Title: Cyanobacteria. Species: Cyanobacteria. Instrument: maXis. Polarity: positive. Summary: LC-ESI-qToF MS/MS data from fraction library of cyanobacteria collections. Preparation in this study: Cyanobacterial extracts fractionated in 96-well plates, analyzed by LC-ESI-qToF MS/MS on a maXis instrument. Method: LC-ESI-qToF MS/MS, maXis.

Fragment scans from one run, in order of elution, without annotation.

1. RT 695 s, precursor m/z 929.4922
503.250: 18
565.244: 16
566.247: 16
607.250: 25
653.295: 33
654.303: 17
861.478: 100
862.483: 51
863.477: 21
926.530: 46

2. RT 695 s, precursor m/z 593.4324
147.114: 62
159.122: 57
276.214: 57
313.268: 100
315.195: 61
562.373: 61
584.840: 59
590.445: 81
590.528: 72
591.450: 61

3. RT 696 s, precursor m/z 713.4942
301.117: 10
311.097: 10
389.134: 100
390.140: 24
391.145: 10
403.155: 14
435.170: 38
436.180: 14
711.419: 10
711.550: 10

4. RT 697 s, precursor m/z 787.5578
226.956: 32
259.125: 29
335.156: 31
383.024: 26
509.308: 32
519.291: 100
612.601: 28
784.549: 33
785.549: 40
785.601: 28

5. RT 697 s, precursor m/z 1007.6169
158.967: 14
461.135: 19
494.564: 12
601.226: 33
602.226: 18
604.221: 10
659.372: 12
939.602: 100
940.605: 55
941.614: 30

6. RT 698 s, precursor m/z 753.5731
311.255: 17
314.278: 14
369.245: 16
497.307: 100
498.307: 29
499.308: 20
749.515: 78
750.522: 90
751.517: 40
751.616: 20

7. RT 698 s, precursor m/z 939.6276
525.209: 8
555.182: 10
557.182: 6
558.189: 6
601.229: 100
602.231: 48
603.229: 22
604.228: 11
659.359: 11
937.572: 6

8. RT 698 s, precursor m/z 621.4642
141.947: 41
227.136: 39
265.250: 39
282.324: 42
333.151: 44
340.360: 55
603.408: 53
618.423: 58
619.425: 100
619.518: 68

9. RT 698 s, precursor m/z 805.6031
146.120: 31
151.033: 28
227.968: 28
339.287: 36
396.218: 27
450.208: 34
523.323: 50
524.325: 39
525.339: 30
803.558: 100

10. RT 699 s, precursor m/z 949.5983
555.185: 18
583.253: 20
584.259: 24
615.242: 100
616.249: 34
617.252: 21
640.245: 13
653.241: 12
749.519: 15
947.563: 18

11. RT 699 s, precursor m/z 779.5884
243.084: 35
475.323: 43
497.310: 100
498.313: 73
523.323: 66
775.534: 54
776.530: 84
777.467: 29
777.548: 72
777.600: 34

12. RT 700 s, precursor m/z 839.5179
248.997: 21
581.230: 40
583.244: 37
585.256: 29
613.482: 61
775.525: 32
836.500: 24
836.629: 41
837.475: 100
837.548: 22
